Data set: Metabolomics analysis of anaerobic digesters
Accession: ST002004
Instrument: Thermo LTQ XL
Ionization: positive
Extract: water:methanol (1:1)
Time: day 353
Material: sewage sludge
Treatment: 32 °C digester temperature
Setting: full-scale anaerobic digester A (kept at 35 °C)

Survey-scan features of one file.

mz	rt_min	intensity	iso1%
207.158	19.21	1.0e4	-
65.019	19.21	8.5e3	-
411.321	19.24	1.0e4	-
124.086	19.24	9.7e3	-
267.172	19.24	8.6e3	-
118.086	19.26	2.9e4	-
213.934	19.26	9.9e3	-
200.026	19.27	2.1e4	-
200.019	19.27	1.4e4	-
464.305	19.27	1.0e4	-
158.985	19.29	1.2e4	-
164.140	19.29	8.6e3	-
194.602	19.29	8.2e3	-
208.990	19.30	9.8e3	-
140.001	19.32	2.8e5	-
326.066	19.32	1.6e4	-
96.921	19.32	1.4e4	-
181.028	19.33	3.3e5	-
183.047	19.33	1.1e4	-
274.273	19.33	1.1e4	-
455.348	19.35	1.5e4	-
330.336	19.35	1.3e4	-
166.113	19.35	1.2e4	-
289.112	19.35	8.7e3	-
391.224	19.35	8.2e3	-
79.991	19.36	7.9e3	-
164.121	19.39	9.4e3	-
114.091	19.41	1.6e4	-
83.060	19.41	1.0e4	-
87.091	19.41	8.9e3	-
164.103	19.42	2.0e4	-
256.952	19.44	9.1e3	-
164.095	19.44	8.5e3	-
247.209	19.44	8.4e3	-
139.990	19.44	8.0e3	-
326.067	19.45	1.1e4	-
309.098	19.45	7.8e3	-
262.981	19.45	7.7e3	-
183.047	19.46	1.1e4	-
98.975	19.48	1.4e4	-
261.130	19.48	1.1e4	-
164.096	19.49	1.1e4	-
243.287	19.49	1.1e4	-
131.162	19.49	9.4e3	-
164.140	19.51	1.2e4	-
124.094	19.52	2.3e4	-
268.103	19.52	1.7e4	-
184.045	19.52	8.5e3	-
398.002	19.52	8.3e3	-
611.354	19.52	8.0e3	-
77.004	19.55	7.8e3	-
207.159	19.57	1.1e4	-
61.047	19.57	9.5e3	-
101.071	19.58	6.2e4	-
288.117	19.58	1.4e4	-
140.001	19.60	2.5e5	-
105.042	19.60	1.2e4	-
325.072	19.61	1.8e4	-
167.963	19.61	8.6e3	-
193.143	19.61	8.3e3	-
77.071	19.63	1.9e4	-
104.992	19.63	1.6e4	-
286.119	19.64	3.4e4	-
479.278	19.64	2.2e4	-
164.079	19.64	1.5e4	-
326.068	19.64	1.2e4	-
114.893	19.64	7.7e3	-
69.044	19.64	7.5e3	-
105.042	19.66	2.1e4	-
286.107	19.66	1.7e4	-
391.284	19.66	1.0e4	-
158.985	19.66	1.0e4	-
420.279	19.66	8.0e3	-
198.950	19.66	7.7e3	-
166.106	19.67	1.3e5	-
200.019	19.67	1.3e4	-
98.975	19.67	1.1e4	-
151.096	19.67	1.1e4	-
200.042	19.67	1.0e4	-
65.019	19.67	1.0e4	-
194.604	19.67	8.5e3	-
164.140	19.69	1.3e4	-
117.113	19.69	1.1e4	-
183.047	19.70	1.2e4	-
164.099	19.70	1.2e4	-
414.953	19.70	7.8e3	-
61.047	19.72	9.4e3	-
503.376	19.72	8.6e3	-
112.895	19.73	2.4e4	-
164.123	19.73	1.0e4	-
166.116	19.73	8.2e3	-
480.279	19.75	8.1e3	-
302.305	19.76	8.1e3	-
140.001	19.78	2.2e5	-
165.109	19.78	2.1e5	-
120.966	19.79	5.1e4	-
146.094	19.81	1.6e4	-
326.067	19.82	1.4e4	-
104.107	19.82	9.8e3	-
158.985	19.82	9.2e3	-
112.896	19.84	1.7e4	-
305.156	19.84	8.4e3	-
164.103	19.85	2.3e4	-
524.305	19.85	7.9e3	-
117.113	19.87	1.1e4	-
200.027	19.87	1.1e4	-
199.180	19.87	9.2e3	-
464.305	19.87	8.0e3	-
181.028	19.88	2.6e5	-
325.072	19.88	1.5e4	-
459.351	19.88	9.8e3	-
98.975	19.90	1.4e4	-
82.970	19.90	1.3e4	-
306.263	19.90	1.2e4	-
81.987	19.91	3.4e4	-
286.120	19.91	2.2e4	-
165.109	19.94	2.0e5	-
61.047	19.94	8.8e3	-
123.089	19.94	8.1e3	-
131.162	19.96	8.0e3	-
104.992	19.99	1.5e4	-
124.086	19.99	9.1e3	-
330.336	19.99	9.0e3	-
140.001	20.02	2.0e5	-
118.086	20.02	2.0e4	-
81.044	20.03	9.2e3	-
81.987	20.06	2.9e4	-
213.934	20.06	9.0e3	-
164.103	20.08	2.4e4	-
268.096	20.08	2.1e4	-
384.082	20.08	1.3e4	-
256.973	20.08	1.3e4	-
83.060	20.08	8.6e3	-
140.001	20.09	2.2e5	3
198.950	20.12	9.6e3	-
167.963	20.12	8.6e3	-
146.093	20.14	1.9e4	-
326.067	20.15	1.3e4	-
503.376	20.15	7.5e3	-
131.162	20.17	9.8e3	-
208.990	20.17	8.5e3	-
286.119	20.18	2.8e4	-
199.180	20.18	1.2e4	-
302.305	20.18	1.0e4	-
268.103	20.20	1.3e4	-
414.953	20.20	8.9e3	-
411.321	20.21	1.4e4	-
289.112	20.21	8.1e3	-
382.028	20.21	7.7e3	-
165.109	20.23	2.4e5	-
164.114	20.23	4.2e4	-
286.108	20.23	1.3e4	-
398.002	20.23	1.0e4	-
356.352	20.23	8.2e3	-
325.072	20.24	1.5e4	-
316.001	20.24	7.8e3	-
146.099	20.27	1.1e4	-
65.019	20.27	8.1e3	-
80.993	20.29	8.6e3	-
158.985	20.30	1.0e4	-
261.130	20.30	9.8e3	-
114.091	20.32	1.2e4	-
330.336	20.32	7.5e3	-
166.114	20.33	1.4e4	-
455.347	20.35	1.4e4	-
146.094	20.35	1.4e4	-
164.123	20.35	9.4e3	-
104.992	20.36	1.7e4	-
326.068	20.36	1.2e4	-
64.015	20.38	3.6e5	-
144.981	20.39	3.1e4	-
164.079	20.39	1.4e4	-
212.086	20.39	9.9e3	-
406.202	20.45	9.4e3	-
101.071	20.47	7.3e4	-
268.103	20.47	1.6e4	-
158.985	20.47	7.6e3	-
165.109	20.48	2.6e5	-
136.940	20.48	6.6e4	-
77.004	20.48	9.2e3	-
100.112	20.48	8.4e3	-
83.060	20.48	7.7e3	-
391.284	20.50	9.1e3	-
325.073	20.51	1.5e4	-
243.287	20.51	7.9e3	-
112.896	20.53	1.9e4	-
124.086	20.53	1.0e4	-
105.042	20.54	1.5e4	-
384.081	20.56	1.4e4	-
167.110	20.56	1.0e4	-
79.990	20.56	9.7e3	-
104.992	20.60	1.6e4	-
104.107	20.60	1.1e4	-
382.028	20.60	8.2e3	-
218.996	20.62	1.1e4	-
240.999	20.62	9.9e3	-
414.322	20.63	1.3e4	-
420.280	20.63	9.0e3	-
256.974	20.63	7.8e3	-
112.895	20.65	2.3e4	-
